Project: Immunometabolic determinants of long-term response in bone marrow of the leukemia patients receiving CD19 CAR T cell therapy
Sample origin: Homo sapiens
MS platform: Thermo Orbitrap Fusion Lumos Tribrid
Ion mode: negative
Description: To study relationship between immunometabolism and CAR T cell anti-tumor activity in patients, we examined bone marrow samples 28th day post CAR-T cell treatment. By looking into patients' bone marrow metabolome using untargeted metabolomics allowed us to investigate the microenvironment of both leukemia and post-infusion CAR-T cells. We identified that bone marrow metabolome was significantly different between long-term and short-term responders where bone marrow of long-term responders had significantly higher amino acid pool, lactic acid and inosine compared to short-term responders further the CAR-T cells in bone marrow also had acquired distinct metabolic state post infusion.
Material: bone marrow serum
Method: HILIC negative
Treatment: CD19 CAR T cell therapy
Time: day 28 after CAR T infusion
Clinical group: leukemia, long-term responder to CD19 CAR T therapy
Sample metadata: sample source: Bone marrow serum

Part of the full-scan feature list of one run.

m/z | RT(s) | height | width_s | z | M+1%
263.9497 | 228 | 1.4e5 | 32 | - | -
238.9129 | 228 | 1.1e5 | 24 | - | -
98.0247 | 229 | 1.6e5 | 99 | - | -
213.0171 | 229 | 3.5e5 | 47 | - | -
185.0222 | 229 | 2.1e5 | 19 | - | -
200.1292 | 229 | 1.9e5 | 18 | - | -
123.0873 | 229 | 1.3e5 | 39 | - | -
163.0612 | 229 | 1.3e5 | 33 | - | -
291.9887 | 230 | 1.3e5 | 139 | - | -
626.3685 | 230 | 1.2e5 | 25 | - | -
190.0510 | 230 | 1.0e5 | 25 | - | -
599.3407 | 230 | 9.1e4 | 28 | - | -
187.0193 | 230 | 8.1e4 | 16 | - | -
313.1195 | 231 | 2.0e5 | 22 | - | -
281.1238 | 231 | 1.1e5 | 34 | - | -
85.0294 | 232 | 3.5e5 | 2 | - | -
259.9992 | 232 | 1.5e5 | 28 | - | -
290.9688 | 232 | 1.2e5 | 33 | - | -
223.0823 | 232 | 1.0e5 | 28 | - | -
75.0087 | 233 | 1.4e6 | 41 | - | -
281.0515 | 233 | 3.0e5 | 35 | - | -
165.0768 | 233 | 9.7e4 | 17 | - | -
331.9843 | 234 | 2.5e5 | 31 | - | -
222.1135 | 234 | 1.1e5 | 19 | - | -
257.9473 | 234 | 7.7e4 | 98 | - | -
85.0295 | 234 | 3.2e5 | 47 | - | -
598.3374 | 234 | 3.0e5 | 23 | - | -
215.0142 | 234 | 1.4e5 | 47 | - | -
612.3892 | 235 | 8.7e4 | 28 | - | -
199.0588 | 236 | 2.5e5 | 30 | - | -
579.3506 | 236 | 1.2e5 | 53 | - | -
591.3913 | 236 | 1.1e5 | 20 | - | -
185.9625 | 236 | 7.4e4 | 103 | - | -
118.0145 | 237 | 8.6e4 | 32 | - | -
121.0777 | 238 | 8.6e4 | 75 | - | -
286.0150 | 238 | 2.8e5 | 32 | 1 | 15
202.0333 | 238 | 7.1e4 | 22 | - | -
171.0663 | 239 | 7.5e4 | 79 | - | -
147.0470 | 240 | 1.7e5 | 21 | - | -
279.0894 | 240 | 1.1e5 | 9 | - | -
